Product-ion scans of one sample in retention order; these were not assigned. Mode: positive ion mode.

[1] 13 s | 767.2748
mzs <- c(255.071, 256.080, 264.075, 273.079, 279.041, 280.094, 321.049, 345.102, 354.108, 355.108, 362.096, 427.079, 427.139, 483.105)
intensities <- c(1787, 1406, 1825, 846, 1226, 2187, 1318, 1014, 9999, 1348, 757, 2029, 5556, 2093)

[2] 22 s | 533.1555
mzs <- c(182.033, 191.039, 200.044, 261.028, 263.058, 272.064, 279.039, 281.071, 321.050, 323.079, 344.088, 353.091, 362.098, 363.097)
intensities <- c(2163, 3608, 3071, 865, 2571, 5429, 1130, 2367, 1867, 788, 1468, 5346, 9999, 725)

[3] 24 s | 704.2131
mzs <- c(145.050, 163.060, 325.113, 353.092, 362.097, 365.106, 366.110)
intensities <- c(454, 1148, 595, 477, 2658, 9999, 608)

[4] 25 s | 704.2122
mzs <- c(145.050, 163.060, 325.113, 353.090, 362.097, 365.106, 366.110)
intensities <- c(392, 1316, 470, 420, 2927, 9999, 661)

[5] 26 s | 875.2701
mzs <- c(353.092, 362.096, 363.098, 533.155, 533.656)
intensities <- c(596, 9999, 633, 1278, 511)

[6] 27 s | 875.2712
mzs <- c(353.092, 362.097, 363.099, 533.155, 533.658)
intensities <- c(567, 9999, 613, 1203, 512)

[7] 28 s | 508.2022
mzs <- c(120.081, 121.083, 145.047, 149.061, 166.086, 167.087, 365.106)
intensities <- c(9999, 1089, 335, 610, 4880, 452, 1131)

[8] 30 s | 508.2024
mzs <- c(120.081, 121.085, 131.051, 149.058, 163.060, 166.086, 167.089, 365.106)
intensities <- c(9999, 1096, 542, 438, 359, 6567, 533, 893)

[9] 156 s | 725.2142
mzs <- c(127.044, 204.096, 262.102, 279.093, 301.074, 425.150, 447.131, 448.137, 449.137, 460.910, 462.433, 477.975, 505.032, 582.238)
intensities <- c(388, 521, 657, 557, 3901, 604, 9999, 1721, 557, 391, 375, 375, 405, 451)

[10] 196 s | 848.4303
mzs <- c(183.150, 184.153, 211.146, 212.152, 261.142, 358.196, 359.200, 555.765, 565.282, 568.333, 604.787, 613.804, 696.383, 848.426)
intensities <- c(4426, 653, 2007, 735, 1377, 9999, 1787, 762, 665, 942, 665, 947, 626, 759)

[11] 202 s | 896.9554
mzs <- c(116.072, 129.103, 183.152, 187.108, 240.135, 258.143, 295.141, 353.217, 370.173, 371.229, 441.208, 556.271, 868.695, 896.947)
intensities <- c(6401, 4370, 2478, 2356, 4499, 2398, 2452, 3647, 2654, 9999, 3610, 2973, 2746, 2541)

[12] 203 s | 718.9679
mzs <- c(110.070, 116.070, 183.148, 185.092, 201.105, 211.145, 258.146, 298.176, 353.216, 370.175, 371.228, 581.364, 650.384, 668.394)
intensities <- c(5161, 8188, 4475, 3535, 4016, 4841, 3464, 4765, 3571, 3818, 9999, 4284, 4707, 4589)

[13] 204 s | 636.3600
mzs <- c(110.073, 183.148, 208.109, 209.093, 252.107, 294.181, 322.177, 379.169, 393.216, 420.230, 420.736, 448.234, 588.344, 627.359)
intensities <- c(6762, 7743, 7773, 6659, 5185, 7382, 8988, 5566, 6835, 9999, 5947, 6865, 5307, 5131)

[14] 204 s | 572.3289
mzs <- c(110.072, 183.150, 184.151, 211.143, 212.145, 252.107, 282.182, 308.184, 334.189, 365.207, 413.735, 448.234, 478.308, 519.274)
intensities <- c(1935, 9999, 1808, 8651, 1501, 2715, 3569, 5131, 1960, 7802, 3386, 2907, 1808, 2602)

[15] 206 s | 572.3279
mzs <- c(110.071, 183.151, 207.081, 211.142, 252.107, 308.184, 334.185, 365.206, 377.231, 379.242, 420.240, 448.226, 456.274, 478.304)
intensities <- c(1802, 9999, 1505, 4311, 1214, 2254, 2016, 3772, 1412, 1394, 1295, 1627, 1191, 1568)

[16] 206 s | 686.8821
mzs <- c(119.083, 183.149, 195.078, 211.144, 230.116, 252.109, 282.180, 365.208, 365.705, 379.169, 448.232, 456.275, 572.328, 572.830)
intensities <- c(6367, 9442, 5507, 5537, 9999, 4314, 5786, 5507, 6493, 3618, 3955, 3823, 4240, 3928)

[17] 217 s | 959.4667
mzs <- c(183.149, 184.157, 189.126, 211.145, 212.147, 286.177, 287.180, 385.243, 858.403, 858.899, 859.161, 887.955, 888.176, 912.682)
intensities <- c(2685, 441, 570, 1661, 709, 9999, 1759, 686, 846, 590, 495, 369, 511, 369)

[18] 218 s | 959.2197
mzs <- c(183.147, 189.122, 211.146, 212.159, 286.175, 287.180, 385.242, 707.824, 763.623, 765.369, 826.137, 826.880, 858.393, 956.453)
intensities <- c(2907, 586, 2040, 483, 9999, 1278, 499, 511, 523, 566, 511, 483, 1105, 487)

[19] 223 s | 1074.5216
mzs <- c(102.053, 183.152, 211.143, 286.177, 287.180, 385.234, 421.234, 602.253, 839.837, 845.723, 869.400, 902.397, 940.450, 946.424)
intensities <- c(677, 1925, 2171, 9999, 1838, 1070, 634, 634, 661, 919, 930, 973, 726, 608)

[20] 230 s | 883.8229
mzs <- c(136.075, 169.135, 183.148, 197.128, 205.118, 211.143, 227.174, 230.116, 252.108, 280.166, 572.827, 729.407, 740.377, 862.482)
intensities <- c(3986, 9999, 5292, 4511, 6030, 6762, 4155, 5502, 5122, 5434, 5019, 5771, 4001, 6293)

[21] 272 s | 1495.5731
mzs <- c(263.176, 291.171, 293.186, 321.181, 322.186, 501.306, 531.316, 532.329, 552.318, 1433.803, 1441.304, 1441.555, 1441.813, 1442.060)
intensities <- c(2571, 7944, 7641, 9999, 2790, 3662, 5190, 2639, 3737, 2395, 3374, 4709, 3188, 2151)

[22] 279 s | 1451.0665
mzs <- c(164.109, 277.192, 305.186, 402.239, 403.244, 515.325, 516.334, 1436.780, 1437.045, 1437.318, 1437.552, 1437.796, 1438.058, 1438.307)
intensities <- c(1317, 8481, 9999, 1669, 1343, 4978, 1493, 1339, 2536, 4235, 5898, 2854, 3332, 2041)

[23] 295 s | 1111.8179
mzs <- c(198.123, 211.148, 226.120, 227.120, 323.172, 339.205, 345.176, 346.178, 436.255, 437.254, 470.233, 555.311, 556.319, 780.436)
intensities <- c(2020, 1608, 9628, 1000, 1821, 1213, 9999, 2856, 4797, 1099, 1086, 2524, 939, 1894)

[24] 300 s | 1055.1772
mzs <- c(86.096, 129.102, 183.148, 198.128, 211.144, 226.118, 227.118, 243.143, 323.170, 327.169, 436.255, 453.239, 598.306, 905.489)
intensities <- c(1748, 2776, 3447, 1872, 5185, 9999, 2005, 1857, 3491, 1921, 3017, 2106, 1844, 1655)

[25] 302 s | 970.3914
mzs <- c(136.077, 183.148, 197.128, 211.144, 226.118, 228.134, 243.143, 282.186, 309.155, 323.171, 354.175, 436.255, 598.298, 697.373)
intensities <- c(1865, 5795, 1675, 5229, 9999, 2059, 1667, 1813, 1738, 2712, 2097, 2634, 2871, 1745)

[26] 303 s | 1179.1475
mzs <- c(183.151, 211.143, 226.119, 323.167, 327.161, 341.181, 342.186, 436.253, 511.288, 624.369, 625.374, 887.477, 905.483, 1059.613)
intensities <- c(2237, 2159, 9999, 2396, 1372, 5883, 2153, 3464, 2209, 1394, 1410, 1824, 1631, 1211)

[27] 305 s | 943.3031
mzs <- c(115.088, 183.149, 198.125, 211.145, 226.118, 233.130, 323.173, 354.177, 452.290, 453.242, 470.247, 511.286, 624.368, 625.380)
intensities <- c(1858, 3532, 3220, 3274, 9999, 1573, 2595, 1909, 1450, 1302, 1622, 2129, 1813, 1605)

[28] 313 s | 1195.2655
mzs <- c(211.147, 226.120, 268.130, 286.140, 323.173, 381.213, 399.226, 436.257, 470.253, 511.284, 598.301, 624.383, 1060.574, 1143.636)
intensities <- c(4350, 9999, 6332, 4948, 4404, 7494, 6196, 6913, 3818, 5131, 3874, 4282, 4160, 4384)

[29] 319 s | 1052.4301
mzs <- c(169.096, 183.149, 198.121, 203.121, 211.144, 226.119, 233.127, 268.167, 323.169, 327.163, 453.244, 511.280, 533.306, 624.368)
intensities <- c(1875, 6274, 2081, 1957, 3596, 9999, 2275, 2035, 3122, 2038, 3471, 3410, 1909, 2326)

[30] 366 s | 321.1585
mzs <- c(98.979, 131.005, 149.011, 167.022, 173.151, 194.023, 211.106, 213.006, 229.110, 247.122, 265.132, 266.137, 283.139, 321.159)
intensities <- c(606, 1056, 2323, 2690, 748, 577, 983, 714, 1950, 6469, 9999, 973, 856, 1183)

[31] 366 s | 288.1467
mzs <- c(200.143, 211.100, 221.024, 229.112, 247.122, 248.124, 265.132, 266.136, 282.110, 283.144)
intensities <- c(344, 2052, 330, 2323, 4492, 627, 9999, 1293, 328, 598)

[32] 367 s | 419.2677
mzs <- c(211.101, 229.111, 247.122, 248.126, 265.132, 266.135, 283.142, 419.268)
intensities <- c(759, 1577, 4995, 407, 9999, 766, 1185, 399)

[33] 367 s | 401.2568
mzs <- c(211.099, 212.102, 229.111, 247.086, 247.122, 248.128, 249.153, 265.132, 266.133, 283.142, 385.274)
intensities <- c(1308, 341, 2242, 502, 5756, 365, 893, 9999, 768, 939, 363)

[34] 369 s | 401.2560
mzs <- c(116.971, 133.967, 137.990, 211.098, 224.045, 229.110, 247.121, 249.156, 265.134, 266.139, 283.142)
intensities <- c(435, 457, 335, 1075, 406, 2009, 6440, 918, 9999, 1527, 947)

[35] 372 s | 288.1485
mzs <- c(111.114, 148.966, 199.032, 201.102, 211.093, 229.113, 231.093, 243.246, 245.307, 247.121, 248.123, 265.131, 266.138, 283.147)
intensities <- c(613, 832, 641, 619, 671, 2254, 705, 561, 624, 5844, 1561, 9999, 2046, 1479)

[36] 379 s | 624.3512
mzs <- c(337.274, 477.989, 540.006, 558.016, 622.030)
intensities <- c(341, 571, 1509, 551, 9999)

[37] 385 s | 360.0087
mzs <- c(133.085, 176.183, 207.213, 223.054, 239.135, 243.939, 257.143, 258.148, 275.153, 276.165, 293.163, 294.171, 309.116, 311.174)
intensities <- c(528, 626, 537, 576, 1642, 518, 2527, 601, 9999, 1881, 3811, 792, 552, 918)

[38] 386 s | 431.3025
mzs <- c(112.028, 131.002, 149.011, 167.023, 203.112, 223.048, 239.132, 257.139, 257.215, 275.153, 293.163, 294.196, 331.180, 349.191)
intensities <- c(2600, 2434, 3740, 5122, 4255, 8671, 1783, 1857, 1395, 9999, 4157, 3542, 7406, 6581)

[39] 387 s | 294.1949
mzs <- c(95.088, 112.994, 131.002, 134.996, 149.012, 167.025, 168.026, 185.035, 223.049, 239.132, 257.143, 257.211, 275.152, 276.164)
intensities <- c(865, 804, 3781, 1019, 4218, 3789, 639, 768, 1631, 2622, 3435, 710, 9999, 1214)

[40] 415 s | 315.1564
mzs <- c(149.061, 165.003, 213.981, 219.178, 225.046, 257.139, 260.084, 271.103, 275.153, 276.155, 277.982, 291.133, 293.169, 311.172)
intensities <- c(1102, 662, 548, 1495, 621, 3047, 579, 626, 9999, 1537, 564, 869, 1852, 823)

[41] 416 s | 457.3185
mzs <- c(239.131, 257.142, 275.152, 276.154, 277.184, 293.164, 294.165, 311.177)
intensities <- c(1302, 2084, 9999, 970, 620, 5034, 440, 498)

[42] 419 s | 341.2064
mzs <- c(140.022, 148.955, 150.957, 153.018, 156.975, 158.982, 169.011, 176.983, 239.134, 257.142, 275.153, 293.165, 339.217, 341.210)
intensities <- c(740, 873, 816, 1271, 771, 904, 867, 948, 2447, 3403, 9999, 2998, 740, 4560)

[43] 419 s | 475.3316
mzs <- c(239.132, 257.143, 275.154, 276.155, 293.162, 294.169, 311.184)
intensities <- c(1180, 3459, 9999, 1036, 5180, 594, 575)

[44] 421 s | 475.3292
mzs <- c(239.131, 257.141, 275.153, 276.157, 291.136, 293.114, 293.164, 294.167, 311.173, 318.984, 341.202, 353.200, 473.350)
intensities <- c(1293, 2983, 9999, 1102, 337, 319, 5029, 535, 726, 317, 353, 324, 441)

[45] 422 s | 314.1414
mzs <- c(91.064, 165.038, 205.091, 239.131, 243.206, 249.076, 257.143, 271.103, 275.153, 276.155, 277.192, 293.165, 309.137, 311.174)
intensities <- c(564, 798, 564, 1007, 763, 530, 3457, 734, 9999, 1775, 637, 4809, 569, 865)

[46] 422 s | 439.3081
mzs <- c(95.089, 116.989, 150.982, 179.059, 239.132, 257.142, 258.143, 275.153, 276.155, 279.038, 293.164, 294.169, 311.175, 338.297)
intensities <- c(306, 317, 317, 372, 2149, 1282, 462, 9999, 1082, 300, 6220, 675, 641, 306)

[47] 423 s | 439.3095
mzs <- c(140.070, 239.132, 240.134, 241.131, 257.143, 266.279, 269.046, 275.153, 276.155, 277.153, 279.048, 293.164, 294.169, 311.173)
intensities <- c(399, 2925, 354, 384, 2939, 408, 375, 9999, 1863, 531, 450, 4504, 911, 1009)

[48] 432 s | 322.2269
mzs <- c(112.027, 123.114, 131.001, 149.012, 167.022, 223.050, 267.163, 268.166, 285.174, 285.239, 286.177, 287.180, 303.184, 304.187)
intensities <- c(989, 671, 3017, 1760, 3496, 2705, 3359, 780, 4272, 1897, 792, 647, 9999, 1725)

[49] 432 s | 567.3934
mzs <- c(149.014, 244.140, 264.161, 283.156, 285.175, 286.186, 301.167, 302.175, 303.182, 304.187, 304.221, 321.198, 341.206, 567.397)
intensities <- c(1095, 503, 621, 2101, 3047, 695, 5283, 1116, 9999, 1300, 630, 2346, 1378, 1594)

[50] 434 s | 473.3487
mzs <- c(131.002, 149.012, 167.023, 217.127, 223.050, 267.165, 285.173, 303.184, 304.185, 321.197, 322.225, 322.728, 359.209, 377.222)
intensities <- c(2827, 3449, 3674, 6044, 7900, 1976, 4209, 9999, 1972, 1614, 6459, 1647, 7143, 5278)

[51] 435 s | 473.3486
mzs <- c(112.027, 131.006, 149.013, 167.022, 217.128, 223.051, 267.163, 285.180, 303.184, 321.197, 322.228, 359.208, 377.222, 473.350)
intensities <- c(2483, 2428, 3610, 4875, 6313, 6850, 2556, 2649, 9999, 2881, 4167, 5580, 5888, 3227)

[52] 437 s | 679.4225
mzs <- c(184.074, 267.161, 285.174, 285.203, 303.184, 304.187, 321.196, 341.205, 359.210, 375.247, 377.219, 569.404, 570.405, 622.024)
intensities <- c(745, 2242, 2995, 884, 9999, 1904, 1211, 2186, 4836, 3064, 794, 1521, 784, 665)

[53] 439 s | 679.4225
mzs <- c(167.020, 267.167, 285.176, 303.184, 304.192, 321.195, 341.195, 359.208, 375.247, 377.186, 377.221, 395.189, 433.249, 569.406)
intensities <- c(1069, 2165, 2441, 9999, 832, 2081, 1460, 3623, 2602, 1184, 1744, 854, 1180, 2549)

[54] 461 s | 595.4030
mzs <- c(301.201, 317.179, 318.183, 335.190, 336.193)
intensities <- c(448, 8149, 1301, 9999, 2693)

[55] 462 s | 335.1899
mzs <- c(131.000, 140.984, 149.010, 156.979, 157.015, 170.999, 189.005, 189.041, 203.021, 213.037, 317.180, 318.186, 333.150, 335.189)
intensities <- c(1860, 3366, 1319, 1387, 1664, 3386, 1561, 1153, 1158, 1498, 9936, 3049, 2062, 9999)

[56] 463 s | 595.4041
mzs <- c(301.198, 317.179, 318.181, 335.190, 336.192, 337.195, 353.200)
intensities <- c(467, 8036, 1634, 9999, 1628, 481, 406)

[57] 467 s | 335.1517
mzs <- c(131.000, 140.985, 146.996, 148.991, 149.011, 166.998, 174.988, 189.006, 201.008, 201.040, 203.026, 284.123, 317.180, 333.156)
intensities <- c(2593, 3665, 1376, 1748, 1154, 1489, 1823, 1186, 1268, 1482, 1350, 1136, 9999, 1589)

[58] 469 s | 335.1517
mzs <- c(128.986, 140.985, 161.009, 170.990, 174.992, 179.016, 186.989, 187.014, 189.005, 199.023, 227.031, 245.099, 317.178, 318.184)
intensities <- c(1422, 3126, 1954, 1795, 2078, 1247, 1630, 1471, 3183, 1979, 1197, 1239, 9999, 4589)

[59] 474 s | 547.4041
mzs <- c(146.025, 293.181, 294.184, 311.191, 311.377, 312.194, 329.201, 330.202)
intensities <- c(305, 2356, 610, 9130, 385, 1626, 9999, 1520)

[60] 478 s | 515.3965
mzs <- c(112.028, 149.014, 167.024, 223.049, 231.142, 295.191, 313.206, 313.274, 331.217, 332.223, 350.257, 350.761, 387.244, 405.252)
intensities <- c(2452, 2744, 4482, 9413, 7240, 2888, 6020, 2676, 9999, 2868, 7382, 3227, 9081, 6845)

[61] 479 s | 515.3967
mzs <- c(112.027, 131.000, 149.013, 167.022, 223.048, 231.143, 239.233, 313.205, 313.271, 331.216, 350.260, 350.763, 387.246, 405.251)
intensities <- c(2751, 2744, 5239, 6235, 5834, 3547, 1606, 3091, 2246, 7602, 9999, 2956, 6127, 6835)

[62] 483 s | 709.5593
mzs <- c(184.075, 267.055, 337.207, 339.177, 353.266, 354.270, 368.202, 376.311, 377.158, 377.267, 379.283, 380.288, 381.254, 381.287)
intensities <- c(457, 304, 529, 316, 9286, 1509, 334, 361, 839, 373, 9999, 1911, 619, 439)

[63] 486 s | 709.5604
mzs <- c(353.267, 354.271, 379.282, 380.285, 381.288)
intensities <- c(4392, 836, 9999, 2365, 354)

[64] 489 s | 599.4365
mzs <- c(319.196, 321.229, 337.206, 338.211, 339.236, 355.217, 356.228)
intensities <- c(2342, 338, 9999, 3115, 325, 2275, 480)

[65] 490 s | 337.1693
mzs <- c(131.002, 140.985, 143.000, 149.009, 151.004, 153.021, 161.013, 167.009, 170.995, 174.992, 182.996, 185.011, 186.992, 189.009)
intensities <- c(4783, 7296, 6870, 4959, 3807, 3477, 4856, 3705, 7050, 6973, 4328, 4875, 4772, 9999)

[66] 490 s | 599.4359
mzs <- c(319.196, 320.201, 337.206, 338.210, 355.215, 356.219)
intensities <- c(1416, 526, 9999, 1599, 1472, 350)

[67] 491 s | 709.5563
mzs <- c(189.008, 235.096, 325.210, 337.170, 338.172, 339.175, 353.267, 354.271, 367.282, 379.282, 380.286)
intensities <- c(314, 329, 693, 1063, 468, 312, 5195, 837, 394, 9999, 2496)

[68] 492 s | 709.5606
mzs <- c(184.072, 213.013, 337.166, 338.170, 341.221, 350.298, 353.264, 365.104, 367.283, 379.282, 380.286, 381.299, 427.816, 604.541)
intensities <- c(821, 414, 1157, 996, 395, 381, 5605, 575, 649, 9999, 2768, 530, 410, 489)

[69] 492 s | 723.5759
mzs <- c(337.204, 365.108, 367.285, 368.287, 379.282, 380.284, 381.285, 518.382, 721.339)
intensities <- c(865, 1573, 4519, 603, 9999, 2473, 425, 338, 304)

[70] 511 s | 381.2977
mzs <- c(131.001, 143.001, 153.020, 167.037, 170.994, 174.990, 176.986, 181.054, 185.010, 189.006, 191.001, 199.026, 203.021, 381.292)
intensities <- c(4106, 3388, 3315, 2605, 7035, 8188, 2585, 2417, 9999, 8193, 4606, 3845, 3952, 2429)

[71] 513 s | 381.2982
mzs <- c(143.001, 153.021, 157.014, 167.036, 170.998, 171.031, 174.989, 176.988, 185.012, 187.005, 189.006, 191.000, 199.029, 203.023)
intensities <- c(3027, 3581, 3459, 2827, 3188, 3100, 6884, 3801, 8061, 3095, 9999, 2966, 4167, 4079)

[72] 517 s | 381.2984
mzs <- c(140.987, 149.013, 161.010, 170.994, 174.992, 181.051, 185.013, 187.008, 189.006, 191.001, 195.068, 199.025, 203.020, 381.300)
intensities <- c(3498, 2651, 2849, 4904, 6479, 2312, 6962, 4301, 8300, 2593, 3354, 3820, 5815, 9999)

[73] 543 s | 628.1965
mzs <- c(223.064, 225.045, 267.000, 281.055, 285.011, 299.063, 300.061, 303.020, 355.071, 356.073, 357.071, 359.032, 371.100, 373.084)
intensities <- c(5556, 2744, 1417, 1322, 4345, 5634, 905, 1316, 9999, 2130, 1554, 2590, 1155, 1011)

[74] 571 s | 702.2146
mzs <- c(184.073, 223.065, 225.042, 281.051, 285.012, 299.062, 341.019, 355.070, 356.071, 357.073, 359.031, 360.026, 371.102, 429.091)
intensities <- c(4633, 5263, 2529, 1473, 2851, 5009, 1870, 9999, 2964, 2004, 4304, 1506, 2771, 2151)

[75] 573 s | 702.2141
mzs <- c(184.074, 223.064, 225.045, 281.051, 285.010, 299.063, 300.062, 355.071, 356.074, 357.067, 359.030, 360.030, 371.105, 429.089)
intensities <- c(5810, 6655, 3930, 2036, 3855, 7206, 2247, 9999, 3786, 3506, 7519, 3515, 2832, 2196)

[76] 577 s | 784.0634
mzs <- c(184.074, 185.076, 447.286)
intensities <- c(9999, 493, 341)

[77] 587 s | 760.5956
mzs <- c(130.054, 164.010, 184.073, 185.077, 231.163, 503.389, 503.650, 619.070, 756.990, 757.490, 757.998, 760.590)
intensities <- c(369, 574, 9999, 999, 376, 348, 317, 337, 985, 926, 313, 1225)

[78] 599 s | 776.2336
mzs <- c(167.053, 223.064, 225.043, 285.012, 299.064, 300.061, 341.024, 355.071, 356.069, 359.030, 371.100, 372.106, 373.086, 429.094)
intensities <- c(1416, 3083, 1236, 1664, 6225, 1443, 1512, 9999, 3127, 4741, 3225, 1499, 1555, 2427)

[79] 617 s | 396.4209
mzs <- c(120.088, 200.211, 201.162, 205.024, 256.260, 379.318, 396.423)
intensities <- c(698, 596, 555, 677, 671, 1341, 9999)

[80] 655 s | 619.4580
mzs <- c(247.997, 329.965, 331.947, 333.945, 351.959, 413.977, 415.971, 455.988, 457.986, 475.993, 477.990, 540.008, 541.001, 558.016)
intensities <- c(1037, 777, 1335, 810, 1199, 1421, 1961, 1312, 1398, 2795, 4775, 9999, 862, 3542)

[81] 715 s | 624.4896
mzs <- c(187.065, 191.982, 195.070, 209.979, 230.993, 331.955, 393.970, 414.228, 458.006, 476.000, 497.278, 540.007, 558.023, 622.029)
intensities <- c(373, 552, 389, 359, 366, 539, 987, 399, 373, 382, 395, 1853, 908, 9999)

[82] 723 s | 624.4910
mzs <- c(455.988, 477.991, 540.006, 558.015, 622.028)
intensities <- c(307, 530, 1100, 384, 9999)

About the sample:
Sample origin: Homo sapiens
Mass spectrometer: maXis
Study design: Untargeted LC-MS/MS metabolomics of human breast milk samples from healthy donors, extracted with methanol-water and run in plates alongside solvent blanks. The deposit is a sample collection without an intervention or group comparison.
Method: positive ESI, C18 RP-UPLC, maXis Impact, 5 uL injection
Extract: methanol-water (4:1)
Clinical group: healthy
Material: breast milk
Keywords: breast milk, GNPS, SEED CMI
Repository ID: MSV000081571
